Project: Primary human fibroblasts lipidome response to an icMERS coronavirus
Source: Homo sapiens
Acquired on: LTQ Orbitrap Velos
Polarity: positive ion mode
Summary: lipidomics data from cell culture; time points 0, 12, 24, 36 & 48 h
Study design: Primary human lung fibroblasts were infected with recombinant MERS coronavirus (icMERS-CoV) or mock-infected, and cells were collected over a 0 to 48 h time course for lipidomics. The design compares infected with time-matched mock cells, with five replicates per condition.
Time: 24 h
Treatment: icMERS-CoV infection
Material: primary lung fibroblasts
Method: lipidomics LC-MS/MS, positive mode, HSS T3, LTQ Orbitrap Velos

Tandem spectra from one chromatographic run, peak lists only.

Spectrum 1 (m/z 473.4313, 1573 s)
-----
{197.1030, 20}
{239.1315, 15}
{259.1425, 9}
{311.2691, 11}
{315.2966, 10}
{329.1970, 9}
{341.2093, 8}
{346.3099, 10}
{356.4247, 11}
{369.2338, 8}
{388.8884, 12}
{399.3995, 9}
{410.3832, 12}
{413.3547, 15}
{414.3925, 10}
{417.3203, 37}
{418.4483, 14}
{427.4370, 13}
{429.3224, 13}
{430.2845, 14}
{431.4371, 9}
{437.7040, 11}
{438.4224, 13}
{439.4887, 14}
{445.4506, 8}
{455.3784, 100}
{456.4314, 44}
{457.4318, 12}
-----

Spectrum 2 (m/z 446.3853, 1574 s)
-----
{113.0291, 8}
{209.1778, 10}
{231.0968, 10}
{239.2115, 5}
{255.2012, 8}
{283.2590, 5}
{288.2246, 5}
{308.2893, 7}
{325.2658, 6}
{336.3587, 8}
{351.3138, 23}
{361.6724, 8}
{365.1408, 6}
{375.2760, 6}
{383.2754, 15}
{386.3792, 7}
{387.2318, 10}
{389.4340, 20}
{401.3523, 16}
{405.2479, 13}
{410.3214, 10}
{411.4272, 5}
{414.3349, 5}
{428.4598, 57}
{429.3537, 46}
{430.1783, 100}
{431.1119, 15}
{438.9968, 9}
-----

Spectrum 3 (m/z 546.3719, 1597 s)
-----
{123.0808, 7}
{161.9676, 3}
{264.2997, 6}
{271.2324, 7}
{278.1525, 7}
{308.1906, 5}
{352.4218, 5}
{374.3382, 5}
{375.3884, 4}
{415.2190, 6}
{427.3856, 4}
{450.1604, 3}
{459.4068, 10}
{461.2084, 12}
{473.6501, 5}
{483.3596, 14}
{486.4658, 13}
{487.4398, 100}
{488.5761, 11}
{501.6542, 5}
{502.4349, 7}
{503.1934, 4}
{514.5629, 4}
{527.5500, 12}
{528.5767, 39}
{529.5342, 93}
{530.4050, 4}
{538.1816, 5}
-----

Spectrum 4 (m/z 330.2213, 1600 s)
-----
{82.9914, 6}
{114.0019, 2}
{148.0203, 9}
{162.1453, 3}
{169.1266, 5}
{177.0453, 4}
{188.9447, 4}
{209.0051, 4}
{227.2092, 2}
{230.0736, 2}
{245.0703, 4}
{252.0715, 11}
{253.1353, 8}
{254.0945, 9}
{267.2498, 9}
{268.1624, 6}
{270.3354, 100}
{271.1374, 7}
{272.2609, 6}
{273.1254, 2}
{285.2714, 2}
{286.2218, 2}
{288.9053, 8}
{295.3473, 3}
{311.8029, 15}
{313.3130, 16}
-----

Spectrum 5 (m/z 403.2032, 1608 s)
-----
{109.0910, 2}
{245.1101, 3}
{269.2636, 2}
{273.1962, 2}
{283.2237, 18}
{284.3491, 7}
{291.2166, 5}
{327.3462, 2}
{329.1982, 16}
{339.8507, 3}
{343.1655, 3}
{345.3353, 4}
{347.1932, 100}
{348.2294, 4}
{358.4298, 3}
{359.4402, 4}
{361.3013, 2}
{367.3731, 3}
{384.6598, 5}
{385.4223, 37}
{386.3060, 8}
-----

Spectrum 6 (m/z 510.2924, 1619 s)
-----
{104.1066, 16}
{124.9376, 5}
{124.9999, 3}
{167.9795, 56}
{181.0258, 3}
{184.0733, 8}
{185.9897, 3}
{207.1359, 3}
{240.0996, 2}
{291.1937, 23}
{292.2014, 2}
{300.1703, 6}
{384.2279, 14}
{426.3112, 52}
{449.2396, 100}
{467.2495, 12}
{510.2926, 31}
-----

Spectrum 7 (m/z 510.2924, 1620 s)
-----
{167.9121, 7}
{384.2592, 18}
{426.3558, 21}
{447.4821, 4}
{449.2947, 100}
{450.2477, 6}
{492.4990, 9}
{493.4966, 13}
-----

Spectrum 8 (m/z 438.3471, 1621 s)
-----
{90.9899, 55}
{114.0927, 67}
{128.9544, 100}
{192.0552, 69}
{294.8507, 54}
{356.0446, 73}
{360.9173, 63}
-----

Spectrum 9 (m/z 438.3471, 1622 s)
-----
{122.0506, 5}
{140.0508, 6}
{209.1950, 5}
{210.1441, 4}
{233.2905, 5}
{253.0132, 5}
{308.3696, 7}
{309.3489, 6}
{312.3510, 5}
{328.4047, 5}
{340.3895, 11}
{349.0551, 5}
{354.1089, 8}
{357.3059, 8}
{368.3906, 6}
{375.1150, 21}
{376.4377, 5}
{378.4220, 12}
{379.1860, 5}
{380.2720, 18}
{382.3394, 23}
{383.2379, 11}
{403.3911, 8}
{406.4453, 8}
{420.5010, 73}
{421.3997, 100}
{422.2314, 7}
{429.7738, 15}
-----

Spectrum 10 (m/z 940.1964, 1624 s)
-----
{339.9880, 13}
{538.2598, 2}
{566.1966, 100}
{584.1957, 43}
{855.5925, 5}
{880.6629, 4}
{918.9723, 2}
{922.8124, 3}
{923.5174, 5}
-----

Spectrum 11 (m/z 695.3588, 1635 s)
-----
{295.8383, 12}
{355.3285, 11}
{366.8421, 8}
{449.8165, 17}
{459.0458, 11}
{461.8170, 8}
{506.5670, 19}
{544.6302, 8}
{559.5687, 9}
{561.5723, 8}
{563.5422, 10}
{565.4066, 8}
{571.7540, 17}
{593.4874, 13}
{594.5236, 100}
{595.6590, 23}
{596.5938, 13}
{610.2794, 29}
{611.0881, 12}
{619.1654, 13}
{635.4649, 29}
{637.6201, 15}
{638.4230, 9}
{639.8745, 17}
{669.5809, 8}
{676.9748, 21}
{677.6833, 24}
{678.5931, 20}
-----

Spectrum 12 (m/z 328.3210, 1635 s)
-----
{95.0849, 7}
{97.1010, 11}
{98.9843, 4}
{109.1010, 12}
{111.1165, 7}
{116.9412, 2}
{123.1164, 4}
{126.1049, 3}
{187.1662, 3}
{226.8861, 10}
{242.2662, 3}
{267.2682, 30}
{268.3015, 6}
{272.0119, 3}
{272.2664, 4}
{300.3116, 8}
{310.3100, 31}
{311.2940, 52}
{328.3181, 100}
-----

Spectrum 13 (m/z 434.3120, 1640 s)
-----
{109.1315, 15}
{123.0585, 14}
{137.1390, 17}
{179.1943, 10}
{191.2117, 15}
{289.2897, 12}
{314.3870, 11}
{321.1830, 19}
{323.0437, 33}
{324.1347, 12}
{325.0202, 14}
{335.2527, 11}
{349.3203, 18}
{369.6790, 11}
{373.2567, 12}
{374.9096, 11}
{376.3972, 35}
{377.3723, 22}
{378.3559, 18}
{388.4436, 12}
{389.3670, 22}
{391.3195, 15}
{392.2322, 17}
{399.4570, 22}
{406.4120, 12}
{415.7281, 35}
{417.4613, 100}
{426.3765, 17}
-----

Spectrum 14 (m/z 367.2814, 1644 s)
-----
{95.1316, 5}
{109.1441, 11}
{111.1209, 5}
{123.1386, 9}
{125.1504, 6}
{137.1430, 8}
{141.0341, 3}
{151.1501, 13}
{152.0861, 4}
{179.2056, 6}
{181.1153, 3}
{191.1404, 3}
{193.1194, 11}
{205.2376, 5}
{207.1927, 7}
{223.2667, 4}
{237.2586, 2}
{265.3275, 4}
{275.1746, 3}
{279.3135, 3}
{293.3242, 5}
{309.0620, 63}
{311.2702, 4}
{323.3346, 3}
{325.2699, 3}
{340.1756, 18}
{349.3441, 100}
{350.3282, 3}
-----

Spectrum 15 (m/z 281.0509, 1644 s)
-----
{95.0851, 2}
{109.1010, 2}
{123.1173, 1}
{137.1329, 1}
{263.2368, 1}
{265.0168, 1}
{274.1573, 1}
{281.0511, 100}
-----

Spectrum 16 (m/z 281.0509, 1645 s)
-----
{69.0763, 3}
{71.0523, 3}
{95.0928, 6}
{99.1192, 4}
{111.1228, 9}
{112.9586, 4}
{123.0189, 16}
{137.0947, 7}
{149.9028, 5}
{151.0494, 3}
{165.0806, 8}
{181.1456, 5}
{189.0514, 5}
{191.1949, 4}
{193.2132, 10}
{207.2206, 11}
{209.9164, 8}
{213.1654, 3}
{221.2525, 22}
{222.1803, 3}
{224.9783, 31}
{235.2242, 14}
{237.0121, 5}
{239.1121, 7}
{245.2259, 24}
{246.2123, 4}
{263.2446, 100}
{264.2148, 23}
-----

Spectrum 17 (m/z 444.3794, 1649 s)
-----
{187.9721, 27}
{205.9967, 11}
{220.0398, 11}
{223.1282, 49}
{224.1443, 47}
{285.1747, 13}
{309.2609, 10}
{318.2416, 30}
{319.3448, 9}
{324.3572, 13}
{325.3185, 29}
{339.2740, 11}
{341.2629, 9}
{359.1510, 14}
{363.3278, 21}
{381.4671, 13}
{384.3469, 26}
{385.3241, 30}
{387.2983, 26}
{388.3091, 62}
{389.2262, 19}
{399.3486, 14}
{403.1615, 10}
{409.3526, 18}
{426.3449, 91}
{427.3833, 100}
{429.2327, 33}
{435.5128, 11}
-----

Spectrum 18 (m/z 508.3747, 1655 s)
-----
{149.0081, 4}
{181.0234, 17}
{182.0010, 4}
{184.1425, 11}
{209.1081, 4}
{240.0915, 32}
{241.1562, 7}
{271.1587, 5}
{307.1491, 67}
{394.3015, 4}
{403.7082, 4}
{423.2822, 6}
{432.5008, 4}
{434.3611, 5}
{445.3787, 100}
{448.3550, 6}
{449.5055, 15}
{450.4145, 7}
{460.5589, 4}
{464.4468, 4}
{465.3228, 5}
{466.2796, 4}
{472.4700, 9}
{473.4807, 10}
{490.4996, 50}
{491.5703, 26}
{493.2985, 4}
{499.7387, 4}
-----

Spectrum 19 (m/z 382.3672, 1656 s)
-----
{111.0362, 4}
{117.0129, 5}
{123.0567, 6}
{137.0819, 4}
{138.0749, 9}
{154.0458, 4}
{214.2199, 3}
{238.1528, 3}
{265.3144, 7}
{266.2282, 12}
{281.2950, 4}
{294.3210, 3}
{301.2595, 3}
{304.2983, 7}
{321.2489, 4}
{322.3847, 11}
{323.3419, 25}
{324.2667, 5}
{336.3943, 5}
{338.2910, 5}
{339.2487, 9}
{340.3200, 8}
{341.3506, 8}
{346.3698, 9}
{350.4283, 7}
{354.4065, 100}
{364.2977, 58}
{365.3758, 35}
-----

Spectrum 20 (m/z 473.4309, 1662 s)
-----
{237.1436, 17}
{253.3043, 13}
{265.1099, 10}
{267.1181, 9}
{277.2871, 8}
{287.1373, 9}
{293.2549, 8}
{347.3187, 11}
{362.2765, 7}
{375.2391, 12}
{386.4267, 13}
{388.2903, 10}
{389.3622, 11}
{391.3411, 8}
{397.2731, 14}
{399.2809, 11}
{401.2019, 8}
{413.1425, 33}
{414.4871, 12}
{415.2334, 7}
{417.3854, 67}
{427.3556, 8}
{428.4457, 23}
{429.1469, 15}
{438.1386, 9}
{455.4088, 100}
{456.4553, 50}
{457.7507, 10}
-----

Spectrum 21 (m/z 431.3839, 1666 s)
-----
{163.1693, 12}
{164.0451, 13}
{173.0840, 18}
{174.1492, 21}
{176.1379, 9}
{181.0975, 12}
{182.1710, 10}
{198.2113, 10}
{199.2009, 13}
{209.1537, 17}
{210.1352, 10}
{211.1702, 10}
{226.2458, 9}
{227.1035, 25}
{228.1314, 63}
{229.1669, 61}
{244.1330, 100}
{245.2039, 97}
{273.2694, 9}
{311.3420, 16}
{312.2880, 29}
{313.3667, 19}
{320.8924, 11}
{322.9419, 7}
{350.3712, 18}
{387.3497, 9}
{414.3983, 12}
{415.2532, 33}
-----

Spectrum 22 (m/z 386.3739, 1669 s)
-----
{180.1849, 6}
{193.1866, 6}
{197.1385, 9}
{203.2188, 4}
{214.2642, 4}
{217.2006, 7}
{218.1215, 8}
{225.1725, 11}
{230.1912, 4}
{241.8088, 4}
{274.3213, 4}
{308.2516, 4}
{310.2548, 9}
{326.3347, 18}
{330.0811, 11}
{340.3938, 11}
{341.3268, 28}
{342.1212, 4}
{343.2009, 4}
{345.2167, 8}
{351.3391, 6}
{352.3246, 4}
{356.3815, 5}
{358.3461, 4}
{368.3963, 100}
{369.4285, 52}
{370.3365, 5}
{378.3875, 13}
-----

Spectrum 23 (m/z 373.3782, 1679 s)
-----
{128.9533, 61}
{131.0837, 52}
{222.2794, 44}
{229.8393, 45}
{284.2652, 90}
{294.7390, 45}
{309.9293, 47}
{312.3189, 67}
{371.2725, 100}
-----

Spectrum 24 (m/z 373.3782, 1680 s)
-----
{135.0935, 29}
{149.1739, 24}
{163.1522, 20}
{169.1820, 18}
{177.0811, 30}
{191.2178, 29}
{205.0848, 25}
{233.1854, 15}
{245.2196, 29}
{247.2344, 34}
{275.2838, 24}
{281.1748, 20}
{283.1474, 43}
{284.1295, 64}
{285.0705, 33}
{289.1753, 25}
{303.1278, 37}
{310.3059, 37}
{312.3872, 25}
{313.2168, 20}
{314.0664, 22}
{315.3226, 29}
{317.1780, 33}
{326.2093, 26}
{327.0828, 29}
{328.2948, 100}
{343.7514, 35}
{356.3242, 92}
-----

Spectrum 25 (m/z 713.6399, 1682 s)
-----
{184.0874, 32}
{273.2580, 36}
{368.2957, 20}
{399.2234, 23}
{426.4314, 21}
{469.4628, 26}
{501.3470, 21}
{560.6898, 40}
{574.2711, 20}
{583.5508, 25}
{595.5852, 21}
{624.6340, 22}
{627.6846, 29}
{628.6144, 57}
{629.2665, 23}
{651.2916, 43}
{653.2750, 36}
{654.4195, 70}
{655.3353, 45}
{656.6575, 30}
{664.4695, 65}
{669.3622, 90}
{670.2028, 42}
{677.6658, 37}
{695.5461, 68}
{696.7448, 60}
{704.8563, 25}
{713.6311, 100}
-----

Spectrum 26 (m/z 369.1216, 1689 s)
-----
{109.1009, 3}
{147.0656, 19}
{149.0449, 100}
{167.0554, 19}
{225.0437, 5}
{281.0511, 52}
{299.0618, 46}
{340.3573, 24}
{341.3599, 7}
{369.1257, 2}
-----

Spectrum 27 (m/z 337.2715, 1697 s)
-----
{95.1061, 5}
{97.1319, 3}
{123.1411, 8}
{125.1187, 4}
{147.1687, 3}
{151.1228, 5}
{165.2083, 3}
{169.1943, 4}
{179.1642, 3}
{180.1807, 3}
{183.1806, 3}
{189.2213, 3}
{191.0026, 5}
{193.2240, 5}
{225.2484, 3}
{234.2404, 3}
{253.1710, 3}
{263.3317, 8}
{265.2429, 7}
{275.3003, 3}
{277.2539, 13}
{292.2587, 4}
{295.2625, 8}
{306.2706, 3}
{307.3432, 100}
{307.9544, 5}
{319.3390, 65}
{320.2894, 9}
-----

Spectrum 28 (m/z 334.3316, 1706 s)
-----
{96.9743, 18}
{98.0685, 16}
{123.0648, 35}
{133.1023, 31}
{151.1758, 16}
{163.1935, 14}
{170.1143, 37}
{175.1669, 21}
{184.1216, 29}
{187.1574, 26}
{189.1663, 15}
{193.1093, 14}
{198.2038, 36}
{201.0824, 53}
{204.2298, 18}
{212.2380, 13}
{224.2604, 29}
{232.9032, 42}
{238.2419, 83}
{238.9975, 22}
{240.2917, 23}
{247.2361, 17}
{249.3130, 29}
{264.3300, 90}
{276.0694, 17}
{278.2757, 50}
{306.3492, 22}
{316.1493, 100}
-----

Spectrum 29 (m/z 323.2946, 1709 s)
-----
{95.0852, 80}
{97.1009, 43}
{109.1010, 100}
{111.1167, 28}
{113.0600, 29}
{121.1010, 20}
{123.0805, 16}
{123.1169, 70}
{130.0833, 10}
{137.0957, 23}
{137.1323, 59}
{141.0908, 21}
{151.1109, 12}
{151.1479, 46}
{155.1072, 32}
{165.1277, 19}
{165.1639, 28}
{167.0501, 19}
{177.1656, 15}
{179.1430, 18}
{193.1585, 20}
{193.1957, 20}
{197.1541, 19}
{221.1871, 12}
{235.2040, 20}
{245.0960, 57}
{264.9861, 29}
{305.2825, 42}
-----

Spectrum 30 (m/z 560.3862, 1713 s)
-----
{136.9702, 8}
{239.1124, 8}
{352.3352, 11}
{397.4037, 9}
{413.4013, 15}
{447.2697, 8}
{473.2102, 12}
{474.9218, 46}
{475.8599, 9}
{484.4819, 10}
{489.2101, 9}
{491.3653, 9}
{497.1151, 27}
{498.4756, 13}
{501.4796, 26}
{502.4115, 26}
{503.3536, 14}
{509.3746, 10}
{515.3193, 47}
{524.3361, 11}
{525.3119, 31}
{541.8416, 23}
{542.5187, 100}
{543.3705, 82}
{544.1994, 22}
{546.5115, 9}
{551.4093, 12}
{552.0610, 8}
-----

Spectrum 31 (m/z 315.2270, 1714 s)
-----
{75.0968, 9}
{91.0847, 6}
{95.1006, 6}
{108.9973, 6}
{110.9934, 16}
{117.0157, 78}
{131.0868, 6}
{151.1957, 9}
{162.9555, 7}
{182.2033, 5}
{187.2014, 18}
{187.9226, 7}
{193.2187, 11}
{197.8975, 8}
{203.1776, 20}
{212.1399, 27}
{217.1867, 10}
{231.2361, 9}
{245.1872, 27}
{255.2600, 13}
{259.3091, 10}
{268.0155, 22}
{269.2596, 29}
{271.3193, 6}
{297.2916, 100}
{298.1641, 31}
{302.1467, 10}
{311.0940, 5}
-----

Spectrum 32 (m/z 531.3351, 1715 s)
-----
{231.1958, 7}
{248.9720, 8}
{306.9370, 8}
{309.2980, 8}
{323.3932, 8}
{327.0938, 7}
{338.2466, 11}
{361.4384, 29}
{377.4058, 14}
{396.3650, 11}
{400.7370, 10}
{446.4385, 42}
{449.4600, 12}
{455.3541, 7}
{457.3708, 11}
{468.7064, 15}
{471.3544, 46}
{472.4048, 49}
{473.6603, 27}
{475.4262, 93}
{478.2563, 9}
{486.5926, 11}
{495.5353, 16}
{499.6021, 8}
{504.3376, 15}
{512.9964, 20}
{513.7068, 100}
{523.3237, 9}
-----

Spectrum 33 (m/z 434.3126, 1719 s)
-----
{149.0959, 9}
{184.1432, 7}
{187.1017, 10}
{209.0565, 9}
{211.0624, 12}
{247.2780, 9}
{280.3052, 10}
{321.0240, 11}
{323.1798, 38}
{334.3705, 7}
{344.1156, 8}
{349.1182, 21}
{371.3957, 16}
{373.3354, 8}
{374.4195, 16}
{375.4173, 28}
{376.3073, 56}
{377.4154, 14}
{378.3881, 15}
{388.4452, 32}
{389.3793, 22}
{392.2860, 10}
{393.2516, 18}
{398.3831, 24}
{403.3794, 8}
{407.4858, 10}
{416.4058, 100}
{417.3812, 48}
-----

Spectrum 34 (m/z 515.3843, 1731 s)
-----
{223.0513, 18}
{239.2445, 17}
{321.2833, 14}
{329.3148, 16}
{358.4384, 13}
{373.3492, 17}
{378.4297, 12}
{385.3254, 13}
{386.7975, 17}
{395.1936, 15}
{399.3958, 19}
{401.3518, 18}
{427.4464, 17}
{430.1987, 17}
{431.3367, 47}
{433.3165, 14}
{435.3632, 14}
{455.4047, 39}
{457.1408, 14}
{459.4348, 31}
{469.5268, 17}
{470.2870, 19}
{471.4667, 12}
{472.5530, 24}
{480.4514, 14}
{497.1956, 100}
{498.1725, 32}
{507.3327, 12}
-----

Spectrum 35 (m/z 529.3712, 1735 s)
-----
{209.1105, 3}
{210.0189, 4}
{249.1974, 4}
{282.2131, 5}
{337.1697, 3}
{343.2993, 5}
{350.9867, 4}
{372.3173, 5}
{391.3153, 5}
{398.2673, 5}
{403.8769, 3}
{409.2194, 5}
{430.2754, 3}
{444.1363, 7}
{446.9764, 5}
{448.4127, 5}
{469.3034, 27}
{471.3658, 15}
{473.4420, 12}
{483.6589, 4}
{484.3275, 9}
{485.3591, 4}
{486.2864, 3}
{510.5697, 8}
{511.4439, 56}
{512.3728, 13}
{520.5362, 100}
{521.4809, 20}
-----

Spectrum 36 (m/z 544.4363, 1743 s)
-----
{154.0392, 7}
{215.0550, 5}
{257.1638, 5}
{276.2668, 7}
{325.3456, 6}
{383.3627, 6}
{389.1737, 6}
{395.3603, 8}
{397.2837, 14}
{403.2246, 10}
{432.3259, 7}
{455.2975, 15}
{459.0030, 16}
{460.4639, 7}
{474.8686, 8}
{481.5541, 6}
{482.1962, 6}
{484.3110, 12}
{485.3825, 14}
{486.4442, 21}
{487.7430, 13}
{497.4543, 6}
{502.3676, 6}
{509.3452, 34}
{512.3488, 10}
{526.4872, 100}
{527.4472, 90}
{536.0189, 9}
-----

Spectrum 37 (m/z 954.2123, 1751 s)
-----
{340.0446, 23}
{580.2070, 100}
{598.3091, 55}
{823.6252, 3}
{834.5924, 3}
{856.1007, 2}
{868.6897, 2}
{895.1961, 2}
{935.9706, 3}
{937.3084, 10}
-----

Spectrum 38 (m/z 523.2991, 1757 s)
-----
{116.9926, 14}
{193.1105, 13}
{221.0794, 11}
{233.1074, 2}
{297.2830, 2}
{309.1609, 10}
{323.2300, 3}
{325.1956, 45}
{401.2671, 100}
{445.3339, 3}
{505.4096, 6}
-----

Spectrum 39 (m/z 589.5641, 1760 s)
-----
{304.7512, 5}
{306.3738, 100}
{307.2739, 3}
{335.2641, 4}
{350.2164, 6}
{363.3713, 3}
{378.2648, 3}
{401.4092, 4}
{403.3675, 2}
{440.3479, 4}
{447.4553, 6}
{463.3856, 6}
{491.0966, 4}
{501.4778, 5}
{504.3313, 11}
{507.1755, 3}
{527.5401, 7}
{528.9221, 11}
{529.5964, 4}
{530.4808, 5}
{544.5510, 6}
{546.4271, 5}
{547.4917, 3}
{555.4515, 4}
{571.5424, 15}
{572.5494, 16}
{573.5914, 10}
{574.4094, 9}
-----

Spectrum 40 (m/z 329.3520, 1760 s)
-----
{95.8841, 6}
{98.9838, 65}
{121.9122, 6}
{128.9535, 11}
{156.1744, 19}
{157.1774, 8}
{173.1249, 6}
{174.9917, 12}
{203.1447, 8}
{209.0972, 10}
{211.1509, 6}
{212.2359, 18}
{213.2395, 13}
{217.0492, 28}
{226.8855, 18}
{255.1066, 8}
{273.1117, 100}
{301.3283, 11}
{311.1645, 35}
{311.3105, 18}
-----

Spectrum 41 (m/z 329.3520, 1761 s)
-----
{95.0041, 4}
{137.0294, 4}
{170.1944, 4}
{175.0687, 6}
{176.9575, 3}
{181.1514, 5}
{183.1445, 5}
{185.1209, 4}
{193.0363, 6}
{197.1126, 10}
{203.0837, 14}
{209.2368, 9}
{211.0562, 4}
{217.1328, 11}
{218.1868, 4}
{245.1667, 15}
{251.0643, 53}
{252.8971, 100}
{255.1433, 13}
{269.2935, 4}
{270.1688, 5}
{273.0656, 77}
{274.0625, 11}
{283.2898, 4}
{287.1606, 10}
{293.1401, 7}
{294.2665, 4}
{312.3111, 14}
-----

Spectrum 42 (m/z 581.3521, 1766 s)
-----
{189.1366, 8}
{227.2311, 10}
{269.1297, 19}
{283.0874, 14}
{314.8634, 10}
{339.2472, 11}
{365.0946, 10}
{457.2563, 16}
{461.4363, 21}
{465.3125, 10}
{485.3086, 11}
{505.7678, 10}
{507.4717, 12}
{510.2911, 11}
{521.4541, 52}
{522.4664, 15}
{524.3524, 15}
{525.3155, 58}
{536.5067, 17}
{539.3956, 9}
{544.9316, 15}
{545.9272, 18}
{553.4614, 9}
{561.4700, 8}
{562.6803, 25}
{563.6244, 100}
{564.7114, 40}
{565.4366, 14}
-----

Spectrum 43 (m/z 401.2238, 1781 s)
-----
{283.2631, 2}
{289.0983, 1}
{290.1028, 1}
{311.2939, 6}
{312.2979, 12}
{313.3007, 2}
{345.1612, 24}
{346.1645, 15}
{401.2235, 100}
-----

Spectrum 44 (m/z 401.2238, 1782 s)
-----
{117.1488, 3}
{197.0226, 3}
{288.2318, 2}
{289.3338, 3}
{312.3553, 100}
{313.2967, 12}
{317.1830, 4}
{342.3212, 6}
{345.2384, 79}
{346.2205, 81}
{347.4073, 4}
{357.3934, 3}
{366.4421, 3}
{383.8469, 7}
{385.3904, 7}
{393.8331, 3}
-----

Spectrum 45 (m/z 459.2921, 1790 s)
-----
{328.3573, 6}
{347.1666, 3}
{402.2270, 29}
{403.2305, 100}
{459.2989, 18}
-----

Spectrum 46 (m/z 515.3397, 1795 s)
-----
{185.0358, 5}
{213.1089, 6}
{258.3124, 6}
{329.3510, 8}
{333.3489, 12}
{342.2639, 5}
{371.1997, 8}
{389.3343, 13}
{399.2471, 15}
{403.2885, 7}
{427.4700, 6}
{430.9095, 7}
{439.3416, 5}
{441.4189, 19}
{449.2176, 8}
{452.4394, 7}
{453.5502, 5}
{454.2690, 6}
{455.3113, 13}
{457.2955, 33}
{458.5101, 9}
{459.3964, 100}
{468.5661, 7}
{470.2552, 8}
{471.0704, 17}
{480.6844, 7}
{497.5027, 68}
{498.3667, 24}
-----

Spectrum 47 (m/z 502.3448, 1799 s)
-----
{128.9537, 7}
{165.0906, 3}
{228.0997, 4}
{245.9514, 4}
{273.8705, 4}
{278.8174, 4}
{282.1319, 4}
{352.1398, 3}
{401.2236, 100}
{457.2863, 53}
{459.2834, 18}
{487.1613, 4}
-----

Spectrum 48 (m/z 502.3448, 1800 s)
-----
{169.1953, 2}
{361.4104, 3}
{362.1053, 2}
{376.2571, 3}
{417.3046, 6}
{425.3750, 3}
{446.3102, 2}
{456.5303, 5}
{457.3405, 100}
{459.5385, 9}
{460.4919, 2}
{467.4931, 20}
{484.5486, 15}
{485.4236, 24}
-----

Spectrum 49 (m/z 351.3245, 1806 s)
-----
{111.1408, 6}
{121.0407, 3}
{123.0618, 8}
{137.0251, 6}
{155.0777, 3}
{165.1390, 10}
{177.2211, 5}
{205.2441, 3}
{209.2673, 3}
{211.2642, 5}
{223.2651, 3}
{225.2745, 3}
{227.1387, 3}
{235.2740, 3}
{253.2278, 5}
{263.2784, 3}
{269.1006, 6}
{275.2860, 15}
{289.1404, 4}
{291.1678, 12}
{293.0867, 25}
{305.3623, 5}
{306.3369, 3}
{319.3242, 3}
{321.3691, 4}
{323.3882, 8}
{333.3905, 100}
{334.2502, 11}
-----

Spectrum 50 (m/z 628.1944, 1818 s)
-----
{223.0988, 12}
{243.2049, 9}
{341.3879, 12}
{342.3577, 9}
{371.1036, 11}
{383.3348, 35}
{415.5089, 8}
{437.2258, 8}
{439.4259, 46}
{448.9658, 8}
{481.7119, 10}
{485.4439, 14}
{498.3762, 9}
{543.2552, 19}
{551.4706, 19}
{552.4188, 8}
{553.6109, 8}
{565.6321, 13}
{567.5219, 26}
{568.3532, 41}
{569.6949, 9}
{579.0765, 11}
{593.4409, 11}
{598.3889, 18}
{610.5273, 100}
{611.5726, 74}
{616.0105, 14}
{620.0329, 10}
-----

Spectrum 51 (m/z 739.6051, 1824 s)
-----
{175.1846, 7}
{380.8627, 10}
{399.3119, 77}
{433.4407, 10}
{473.1187, 13}
{523.2104, 11}
{553.6755, 10}
{557.1154, 16}
{564.6408, 14}
{577.4498, 8}
{593.8258, 9}
{607.5612, 10}
{619.4919, 9}
{627.6099, 7}
{641.6441, 29}
{645.9041, 7}
{649.6262, 8}
{665.5562, 100}
{666.3964, 12}
{679.5618, 23}
{680.7240, 9}
{681.5857, 30}
{695.4747, 25}
{696.4286, 19}
{704.4877, 11}
{720.8861, 18}
{721.6776, 28}
{722.8162, 16}
-----
